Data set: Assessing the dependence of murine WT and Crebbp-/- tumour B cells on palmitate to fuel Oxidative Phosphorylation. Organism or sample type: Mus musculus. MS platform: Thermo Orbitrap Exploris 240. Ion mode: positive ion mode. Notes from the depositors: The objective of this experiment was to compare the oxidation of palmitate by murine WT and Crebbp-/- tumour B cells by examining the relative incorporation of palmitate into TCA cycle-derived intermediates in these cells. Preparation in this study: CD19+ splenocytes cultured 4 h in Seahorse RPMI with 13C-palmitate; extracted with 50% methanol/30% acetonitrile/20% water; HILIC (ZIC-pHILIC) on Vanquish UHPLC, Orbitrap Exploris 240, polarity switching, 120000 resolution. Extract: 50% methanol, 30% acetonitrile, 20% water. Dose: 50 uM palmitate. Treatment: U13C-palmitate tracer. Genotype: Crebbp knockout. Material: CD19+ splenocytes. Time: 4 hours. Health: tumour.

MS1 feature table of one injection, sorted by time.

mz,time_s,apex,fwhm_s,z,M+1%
118.086,859,6.3e5,10,-,-
186.124,859,4.3e5,5,-,-
290.123,859,1.0e5,281,-,-
461.139,861,1.3e5,31,-,-
710.365,861,8.5e4,14,-,-
512.235,863,8.5e4,67,-,-
100.039,863,5.6e4,36,-,-
250.051,864,8.1e5,129,-,-
102.055,864,4.0e5,113,-,-
447.161,864,1.1e5,93,-,-
193.095,864,7.8e4,105,-,-
212.109,864,5.8e4,12,-,-
252.049,864,5.6e4,13,-,-
709.935,865,1.7e5,5,-,-
175.133,866,6.3e4,65,-,-
215.094,868,1.8e5,43,-,-
198.124,868,1.4e5,238,-,-
503.230,869,6.9e4,18,-,-
185.092,869,5.7e4,73,-,-
119.040,870,5.9e4,69,-,-
273.960,871,7.0e4,43,-,-
657.256,871,6.5e4,49,-,-
194.118,872,1.1e6,10,-,-
96.957,872,1.2e5,106,-,-
502.728,873,1.1e5,42,-,-
194.085,873,9.0e5,10,-,-
118.086,873,6.2e5,13,-,-
511.733,873,1.9e5,24,1,15
277.199,873,9.8e4,376,-,-
251.054,873,8.4e4,93,-,-
550.709,873,5.5e4,21,-,-
445.667,873,5.5e4,41,-,-
175.133,874,5.4e4,7,-,-
656.253,875,2.4e5,38,-,-
122.006,875,8.1e4,49,-,-
252.049,875,5.6e4,12,-,-
186.124,876,4.1e5,5,-,-
374.904,876,5.4e4,56,-,-
194.118,877,1.0e6,6,-,-
118.086,877,6.0e5,9,-,-
